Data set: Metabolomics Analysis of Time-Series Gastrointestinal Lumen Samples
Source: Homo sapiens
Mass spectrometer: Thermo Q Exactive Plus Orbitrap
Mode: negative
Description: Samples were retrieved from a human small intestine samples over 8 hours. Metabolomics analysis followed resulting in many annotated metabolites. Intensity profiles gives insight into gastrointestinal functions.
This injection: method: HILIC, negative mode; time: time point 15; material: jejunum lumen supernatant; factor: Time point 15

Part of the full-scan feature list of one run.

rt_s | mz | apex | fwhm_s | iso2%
636 | 89.0228 | 1.9e5 | 1 | -
636 | 162.8376 | 1.8e5 | 2 | -
637 | 146.9371 | 3.7e5 | 3 | -
637 | 96.9680 | 9.6e4 | 3 | -
637 | 158.9771 | 1.7e5 | 16 | -
637 | 126.8794 | 1.3e5 | 4 | -
638 | 162.8376 | 1.7e5 | 3 | -
638 | 146.9597 | 1.8e5 | 9 | -
638 | 146.9371 | 3.8e5 | 1 | -
639 | 89.0229 | 2.4e5 | 5 | -
639 | 146.9371 | 3.8e5 | 1 | -
640 | 75.0072 | 8.0e4 | 4 | -
640 | 146.9371 | 3.9e5 | 1 | -
642 | 126.8794 | 1.5e5 | 3 | -
642 | 160.8405 | 2.5e5 | 9 | -
642 | 162.8376 | 2.2e5 | 2 | -
642 | 102.9472 | 1.6e5 | 7 | -
643 | 89.0229 | 2.2e5 | 2 | -
643 | 146.9371 | 4.1e5 | 3 | -
643 | 126.8794 | 1.5e5 | 2 | -
643 | 128.8765 | 9.9e4 | 19 | -
643 | 135.0475 | 7.2e4 | 37 | -
644 | 89.0228 | 2.1e5 | 1 | -
644 | 146.9371 | 4.3e5 | 1 | -
645 | 89.0228 | 2.2e5 | 2 | -
646 | 102.9472 | 1.6e5 | 5 | -
647 | 162.8376 | 2.4e5 | 5 | -
647 | 242.9426 | 1.7e5 | 80 | -
647 | 75.0072 | 8.1e4 | 4 | -
647 | 89.0229 | 2.2e5 | 3 | -
647 | 96.9680 | 9.4e4 | 3 | -
647 | 126.8794 | 1.6e5 | 4 | -
647 | 320.8853 | 1.5e5 | 95 | -
647 | 146.9597 | 1.4e5 | 3 | -
649 | 96.9681 | 1.0e5 | 7 | -
649 | 75.0072 | 7.7e4 | 1 | -
650 | 162.8376 | 3.1e5 | 7 | -
650 | 126.8794 | 1.7e5 | 2 | 65
651 | 146.9371 | 4.7e5 | 6 | -
651 | 146.9597 | 1.5e5 | 26 | -
651 | 126.8794 | 1.7e5 | 1 | -
652 | 128.8765 | 1.1e5 | 2 | -
652 | 75.0072 | 8.3e4 | 4 | -
653 | 126.8794 | 1.7e5 | 2 | -
653 | 132.8665 | 2.9e5 | 1 | -
653 | 128.8765 | 1.0e5 | 1 | -
654 | 146.9371 | 4.7e5 | 2 | -
654 | 126.8794 | 1.6e5 | 1 | -
655 | 89.0229 | 2.3e5 | 4 | -
655 | 146.9371 | 4.8e5 | 2 | -
655 | 165.0390 | 2.0e5 | 17 | -
656 | 89.0229 | 2.1e5 | 2 | -
656 | 126.8794 | 1.7e5 | 2 | -
657 | 102.9472 | 1.9e5 | 6 | -
657 | 162.8376 | 3.2e5 | 9 | -
657 | 89.0229 | 2.1e5 | 1 | -
657 | 96.9681 | 1.0e5 | 9 | -
657 | 75.0072 | 8.7e4 | 7 | -
658 | 128.8765 | 1.1e5 | 5 | -
658 | 146.9371 | 5.0e5 | 3 | -
659 | 89.0229 | 2.1e5 | 5 | -
660 | 102.9472 | 1.9e5 | 3 | -
660 | 136.9083 | 8.4e4 | 10 | -
661 | 146.9371 | 5.1e5 | 2 | -
661 | 102.9472 | 1.9e5 | 2 | -
663 | 128.8765 | 9.5e4 | 2 | -
663 | 146.9371 | 5.3e5 | 3 | -
663 | 126.8794 | 1.7e5 | 2 | -
664 | 89.0229 | 2.4e5 | 1 | -
664 | 146.9371 | 5.0e5 | 1 | -
664 | 162.8376 | 3.2e5 | 1 | -
664 | 75.0072 | 7.7e4 | 1 | -
665 | 102.9472 | 1.9e5 | 7 | -
665 | 128.8765 | 1.2e5 | 4 | -
665 | 126.8794 | 1.9e5 | 2 | -
666 | 146.9371 | 5.2e5 | 2 | -
667 | 89.0229 | 2.0e5 | 2 | -
667 | 75.0072 | 7.6e4 | 2 | -
667 | 162.8376 | 4.3e5 | 3 | -
667 | 132.8663 | 4.0e5 | 8 | -
667 | 146.9371 | 5.2e5 | 2 | -
668 | 75.0072 | 7.2e4 | 1 | -
669 | 128.8765 | 1.2e5 | 2 | -
669 | 89.0229 | 2.1e5 | 11 | -
669 | 146.9371 | 5.3e5 | 1 | -
670 | 126.8794 | 2.0e5 | 4 | -
670 | 162.8376 | 4.6e5 | 3 | -
670 | 146.9371 | 5.2e5 | 1 | -
671 | 164.8347 | 1.6e5 | 14 | -
671 | 102.9472 | 2.0e5 | 2 | -
671 | 128.8765 | 1.2e5 | 5 | -
672 | 75.0072 | 8.0e4 | 4 | -
673 | 146.9371 | 5.3e5 | 1 | -
673 | 102.9473 | 2.0e5 | 1 | -
673 | 136.9083 | 8.6e4 | 8 | -
674 | 146.9371 | 5.3e5 | 2 | -
674 | 126.8794 | 2.1e5 | 4 | -
675 | 96.9681 | 9.9e4 | 7 | -
675 | 132.8663 | 4.6e5 | 9 | -
675 | 126.8794 | 2.1e5 | 2 | -
675 | 172.8288 | 1.3e5 | 66 | -
676 | 146.9371 | 5.6e5 | 2 | -
677 | 126.8794 | 2.2e5 | 1 | -
677 | 128.8765 | 1.4e5 | 8 | -
677 | 136.9082 | 9.0e4 | 2 | -
677 | 75.0072 | 7.7e4 | 5 | -
677 | 146.9371 | 5.6e5 | 1 | -
678 | 75.0072 | 8.4e4 | 6 | -
678 | 96.9681 | 9.7e4 | 2 | -
678 | 102.9472 | 2.1e5 | 6 | -
678 | 154.9727 | 1.4e5 | 21 | -
679 | 126.8794 | 2.0e5 | 2 | -
680 | 132.8663 | 4.1e5 | 2 | -
680 | 170.8318 | 2.5e5 | 67 | -
680 | 164.8347 | 2.1e5 | 8 | -
680 | 168.8349 | 1.7e5 | 67 | -
680 | 102.9472 | 2.1e5 | 2 | -
680 | 96.9681 | 1.0e5 | 8 | -
681 | 89.0229 | 2.3e5 | 8 | -
682 | 126.8794 | 2.2e5 | 3 | -
682 | 152.9771 | 1.2e5 | 13 | -
682 | 146.9371 | 6.0e5 | 5 | -
683 | 102.9472 | 2.2e5 | 2 | -
684 | 152.9771 | 1.4e5 | 2 | -
684 | 136.9086 | 9.4e4 | 2 | -
684 | 154.9727 | 1.6e5 | 5 | -
684 | 132.8663 | 4.3e5 | 4 | -
684 | 128.8765 | 1.4e5 | 3 | -
685 | 146.9371 | 5.9e5 | 2 | -
685 | 75.0072 | 8.0e4 | 2 | -
686 | 102.9472 | 2.2e5 | 2 | -
686 | 146.9371 | 5.9e5 | 2 | -
686 | 89.0229 | 1.9e5 | 2 | -
686 | 152.9771 | 1.4e5 | 2 | -
687 | 162.8376 | 6.0e5 | 4 | -
687 | 89.0229 | 1.9e5 | 2 | -
688 | 89.0229 | 2.1e5 | 3 | -
689 | 152.9771 | 1.6e5 | 2 | -
689 | 126.8794 | 2.2e5 | 7 | -
689 | 75.0072 | 7.8e4 | 4 | -
690 | 146.9371 | 6.1e5 | 4 | -
690 | 152.9770 | 1.6e5 | 1 | -
690 | 136.9082 | 1.1e5 | 13 | -
691 | 75.0072 | 8.2e4 | 2 | -
691 | 89.0229 | 2.3e5 | 3 | -
692 | 102.9472 | 2.3e5 | 2 | -
692 | 128.8765 | 1.5e5 | 9 | -
692 | 75.0072 | 8.2e4 | 1 | -
692 | 126.8794 | 2.3e5 | 3 | -
694 | 75.0072 | 8.1e4 | 3 | -
696 | 152.9771 | 2.1e5 | 7 | -
698 | 126.8794 | 2.4e5 | 1 | -
698 | 152.9771 | 2.3e5 | 1 | -
698 | 172.8665 | 2.0e5 | 108 | -
698 | 128.8765 | 1.6e5 | 9 | -
698 | 102.9472 | 2.5e5 | 4 | -
698 | 75.0072 | 7.7e4 | 4 | -
698 | 152.9771 | 2.4e5 | 1 | -
699 | 126.8794 | 2.6e5 | 3 | -
700 | 136.9083 | 1.0e5 | 9 | -
700 | 152.9771 | 2.4e5 | 2 | -
700 | 96.9681 | 1.1e5 | 14 | -
701 | 102.9474 | 2.3e5 | 2 | -
702 | 152.9771 | 2.7e5 | 2 | -
703 | 132.8663 | 4.9e5 | 19 | -
703 | 126.8794 | 2.5e5 | 3 | -
704 | 102.9474 | 2.3e5 | 2 | -
704 | 96.9681 | 1.0e5 | 4 | -
704 | 128.8765 | 1.5e5 | 2 | -
704 | 206.9715 | 5.3e5 | 34 | -
704 | 128.9734 | 1.1e5 | 15 | -
704 | 126.8794 | 2.4e5 | 1 | -
704 | 75.0072 | 7.5e4 | 7 | -
705 | 170.8694 | 3.0e5 | 128 | -
705 | 154.9727 | 3.6e5 | 23 | -
705 | 228.9592 | 1.7e5 | 37 | -
705 | 102.9472 | 2.5e5 | 3 | -
705 | 204.9555 | 2.0e5 | 44 | -
705 | 136.8616 | 1.5e5 | 164 | -
705 | 306.9367 | 7.4e4 | 55 | -
706 | 126.8794 | 2.5e5 | 4 | -
706 | 96.9680 | 1.0e5 | 2 | -
707 | 102.9472 | 2.4e5 | 1 | -
707 | 75.0072 | 7.3e4 | 1 | -
707 | 89.0229 | 2.1e5 | 4 | -
707 | 75.0072 | 7.2e4 | 3 | -
708 | 102.9472 | 2.3e5 | 1 | -
709 | 132.8663 | 5.2e5 | 15 | -
709 | 102.9472 | 2.4e5 | 5 | -
709 | 96.9681 | 9.6e4 | 2 | -
710 | 136.9083 | 1.2e5 | 14 | -
710 | 154.9728 | 3.3e5 | 12 | -
710 | 152.9771 | 2.5e5 | 1 | -
710 | 96.9681 | 1.1e5 | 2 | -
712 | 128.8765 | 1.4e5 | 2 | -
712 | 89.0229 | 2.1e5 | 2 | -
713 | 134.8637 | 3.9e5 | 134 | -
713 | 102.9474 | 2.2e5 | 1 | -
713 | 128.8765 | 1.4e5 | 5 | -
715 | 178.9561 | 9.7e4 | 48 | -
715 | 102.9553 | 7.2e4 | 58 | -
715 | 152.9771 | 1.9e5 | 3 | -
717 | 126.8795 | 2.3e5 | 3 | -
718 | 89.0229 | 2.2e5 | 2 | -
719 | 75.0072 | 7.9e4 | 8 | -
719 | 89.0229 | 2.1e5 | 3 | -
719 | 102.9553 | 8.5e4 | 4 | -
720 | 102.9472 | 2.2e5 | 11 | -
720 | 128.8765 | 1.4e5 | 4 | -
721 | 102.9553 | 1.1e5 | 2 | -
721 | 128.8765 | 1.3e5 | 3 | -
722 | 146.9371 | 5.9e5 | 2 | -
722 | 126.8795 | 2.2e5 | 2 | -
724 | 146.9371 | 5.7e5 | 2 | -
724 | 89.0229 | 2.3e5 | 4 | -
724 | 164.8347 | 3.6e5 | 38 | -
725 | 128.8765 | 1.3e5 | 5 | -
725 | 75.0072 | 7.3e4 | 2 | -
726 | 146.9371 | 5.5e5 | 1 | -
727 | 96.9681 | 1.1e5 | 13 | -
727 | 75.0072 | 7.3e4 | 1 | -
727 | 102.9472 | 1.9e5 | 1 | -
727 | 146.9371 | 5.3e5 | 3 | -
727 | 89.0229 | 2.1e5 | 6 | -
727 | 102.9553 | 1.2e5 | 4 | -
727 | 61.9868 | 7.3e4 | 8 | -
728 | 136.9083 | 1.0e5 | 8 | -
729 | 126.8794 | 2.1e5 | 3 | -
729 | 102.9472 | 2.0e5 | 1 | -
729 | 102.9553 | 1.2e5 | 2 | -
729 | 116.0239 | 7.1e4 | 4 | -
729 | 128.8765 | 1.2e5 | 3 | -
731 | 102.9472 | 1.9e5 | 23 | -
731 | 75.0072 | 7.6e4 | 2 | -
731 | 126.8794 | 2.1e5 | 1 | -
731 | 146.9371 | 5.4e5 | 2 | -
732 | 132.8663 | 4.2e5 | 2 | -
732 | 102.9553 | 1.3e5 | 3 | -
732 | 126.8794 | 1.8e5 | 1 | -
733 | 146.9371 | 5.5e5 | 1 | -
733 | 126.8794 | 2.0e5 | 2 | -
735 | 146.9371 | 4.9e5 | 1 | -
735 | 96.9681 | 1.1e5 | 11 | -
735 | 75.0072 | 7.6e4 | 1 | -
735 | 132.8663 | 4.5e5 | 14 | -
735 | 180.8983 | 2.1e5 | 136 | -
735 | 128.8765 | 1.2e5 | 4 | -
735 | 102.9553 | 1.5e5 | 3 | -
735 | 89.0229 | 2.1e5 | 7 | -
736 | 126.8794 | 1.9e5 | 2 | -
736 | 92.9264 | 7.2e4 | 14 | -
737 | 128.8765 | 1.2e5 | 2 | -
737 | 75.0072 | 7.4e4 | 2 | -
738 | 61.9868 | 8.5e4 | 10 | -
738 | 75.0072 | 7.5e4 | 2 | -
738 | 89.0229 | 2.2e5 | 1 | -
738 | 102.9553 | 1.6e5 | 4 | -
740 | 128.8765 | 1.1e5 | 4 | -
740 | 92.9264 | 8.0e4 | 4 | -
741 | 136.9083 | 1.0e5 | 10 | -
741 | 146.9371 | 4.4e5 | 2 | -
741 | 65.0130 | 8.1e4 | 11 | -
742 | 75.0072 | 8.1e4 | 2 | -
742 | 164.9258 | 1.1e5 | 58 | -
742 | 61.9868 | 8.6e4 | 5 | -
743 | 146.9371 | 4.6e5 | 1 | -
743 | 126.8794 | 1.7e5 | 1 | -
743 | 158.8453 | 9.7e4 | 50 | -
743 | 128.8765 | 1.0e5 | 5 | -
744 | 75.0072 | 7.5e4 | 2 | -
745 | 136.9083 | 9.6e4 | 4 | -
746 | 258.9151 | 1.0e5 | 94 | -
746 | 92.9264 | 1.0e5 | 6 | -
746 | 126.8794 | 1.7e5 | 3 | -
747 | 102.9553 | 2.0e5 | 7 | -
747 | 136.9082 | 9.8e4 | 1 | -
747 | 146.9371 | 4.2e5 | 3 | -
747 | 102.9553 | 2.0e5 | 2 | -
748 | 94.9235 | 7.9e4 | 5 | -
748 | 128.8769 | 1.0e5 | 2 | -
748 | 75.0072 | 7.2e4 | 1 | -
749 | 126.8794 | 1.6e5 | 1 | -
749 | 75.0072 | 8.0e4 | 1 | -
749 | 326.9024 | 7.3e4 | 77 | -
750 | 96.9681 | 1.0e5 | 6 | -
750 | 61.9868 | 9.2e4 | 6 | -
750 | 146.9371 | 4.0e5 | 1 | -
750 | 102.9553 | 2.1e5 | 3 | -
751 | 146.9371 | 4.0e5 | 1 | -
751 | 75.0072 | 7.7e4 | 3 | -
753 | 104.9523 | 7.7e4 | 5 | -
753 | 104.9523 | 7.2e4 | 1 | -
753 | 75.0072 | 7.8e4 | 1 | -
754 | 146.9371 | 3.8e5 | 2 | -
754 | 94.9235 | 1.1e5 | 4 | -
756 | 146.9371 | 3.9e5 | 3 | -
756 | 102.9472 | 1.4e5 | 5 | -
756 | 75.0072 | 7.5e4 | 2 | -
757 | 126.8794 | 1.4e5 | 1 | -
758 | 92.9264 | 1.4e5 | 12 | -
759 | 102.9472 | 1.2e5 | 2 | -
759 | 146.9371 | 3.4e5 | 1 | -
759 | 164.9258 | 1.1e5 | 48 | -
759 | 116.9270 | 7.8e4 | 2 | -
759 | 75.0072 | 7.8e4 | 2 | -
759 | 65.0130 | 8.0e4 | 4 | -
759 | 128.8765 | 9.2e4 | 4 | -
759 | 92.9265 | 1.6e5 | 1 | -
759 | 126.8794 | 1.5e5 | 5 | -
759 | 158.8453 | 1.1e5 | 7 | -
760 | 146.9371 | 3.4e5 | 1 | -
761 | 92.9265 | 1.7e5 | 2 | -
761 | 136.9083 | 9.6e4 | 31 | -
761 | 164.8347 | 4.7e5 | 45 | -
761 | 158.8453 | 9.9e4 | 43 | -
761 | 104.9523 | 9.7e4 | 7 | -
761 | 102.9473 | 1.2e5 | 3 | -
761 | 75.0072 | 7.8e4 | 3 | -
762 | 89.0229 | 2.3e5 | 5 | -
762 | 146.9371 | 3.3e5 | 1 | -
762 | 65.0130 | 8.4e4 | 3 | -
763 | 146.9371 | 3.4e5 | 1 | -
764 | 126.8795 | 1.3e5 | 4 | -
764 | 102.9473 | 1.1e5 | 1 | -
764 | 240.9099 | 1.0e5 | 98 | -
764 | 75.0072 | 7.6e4 | 1 | -
764 | 146.9371 | 3.3e5 | 2 | -
765 | 92.9265 | 1.9e5 | 4 | -
765 | 102.9472 | 1.1e5 | 1 | -
765 | 61.9869 | 1.1e5 | 2 | -
765 | 75.0072 | 7.6e4 | 1 | -
765 | 92.9265 | 1.9e5 | 1 | -
766 | 102.9472 | 1.2e5 | 1 | -
766 | 116.9270 | 9.5e4 | 7 | -
766 | 89.0229 | 2.3e5 | 1 | -
766 | 104.9523 | 9.3e4 | 6 | -
766 | 65.0130 | 8.3e4 | 2 | -
766 | 102.9553 | 2.8e5 | 3 | -
766 | 96.9681 | 1.1e5 | 17 | -
767 | 89.0229 | 1.8e5 | 1 | -
767 | 92.9265 | 2.1e5 | 3 | -
767 | 89.0229 | 2.1e5 | 2 | -
768 | 75.0072 | 8.2e4 | 1 | -
768 | 102.9472 | 1.1e5 | 2 | -
769 | 132.8663 | 3.4e5 | 6 | -
769 | 146.9371 | 3.0e5 | 1 | -
769 | 220.8522 | 8.9e4 | 72 | -
770 | 92.9265 | 2.1e5 | 1 | -
770 | 126.8794 | 1.2e5 | 4 | -
770 | 75.0072 | 7.2e4 | 3 | -
771 | 89.0229 | 2.4e5 | 3 | -
771 | 92.9265 | 2.2e5 | 2 | -
771 | 146.9371 | 2.9e5 | 3 | -
771 | 102.9472 | 1.0e5 | 2 | -
771 | 94.9235 | 1.5e5 | 5 | -
771 | 65.0130 | 8.5e4 | 5 | -
772 | 94.9237 | 1.4e5 | 1 | -
772 | 92.9265 | 2.2e5 | 1 | -
773 | 94.9235 | 1.5e5 | 3 | -
773 | 102.9472 | 9.3e4 | 2 | -
773 | 146.9371 | 2.7e5 | 1 | -
773 | 65.0130 | 8.0e4 | 4 | -
775 | 75.0072 | 8.4e4 | 1 | -
775 | 132.8663 | 3.2e5 | 3 | -
776 | 146.9371 | 2.6e5 | 2 | -
776 | 92.9265 | 2.5e5 | 3 | -
776 | 102.9472 | 9.3e4 | 3 | -
776 | 146.9371 | 2.6e5 | 1 | -
776 | 170.8695 | 1.6e5 | 31 | -
776 | 65.0130 | 9.3e4 | 1 | -
778 | 164.8347 | 4.1e5 | 6 | -
778 | 102.9473 | 9.1e4 | 4 | -
778 | 65.0130 | 8.7e4 | 2 | -
780 | 94.9235 | 1.7e5 | 7 | -
781 | 146.9371 | 2.2e5 | 1 | -
781 | 249.0139 | 7.7e4 | 102 | -
781 | 75.0072 | 7.4e4 | 3 | -
781 | 164.8347 | 4.2e5 | 7 | -
781 | 132.8664 | 3.1e5 | 2 | -
782 | 89.0229 | 2.3e5 | 5 | -
783 | 94.9235 | 2.1e5 | 5 | -
783 | 75.0072 | 8.0e4 | 2 | -
783 | 132.8664 | 3.1e5 | 4 | -
783 | 65.0130 | 1.0e5 | 7 | -
784 | 102.9473 | 8.1e4 | 2 | -
786 | 75.0072 | 7.4e4 | 2 | -
786 | 102.9473 | 7.6e4 | 23 | -
786 | 89.0229 | 2.2e5 | 3 | -
787 | 65.0130 | 1.4e5 | 4 | -
788 | 164.8347 | 3.7e5 | 5 | -
788 | 116.9270 | 2.2e5 | 18 | -
788 | 94.9235 | 2.2e5 | 2 | -
788 | 75.0072 | 7.9e4 | 1 | -
789 | 146.9371 | 1.9e5 | 6 | -
789 | 132.8663 | 3.1e5 | 3 | -
789 | 94.9235 | 2.2e5 | 2 | -
790 | 116.9270 | 2.4e5 | 2 | -
790 | 89.0229 | 2.1e5 | 2 | -
790 | 75.0072 | 7.3e4 | 2 | -
791 | 132.8663 | 3.0e5 | 2 | -
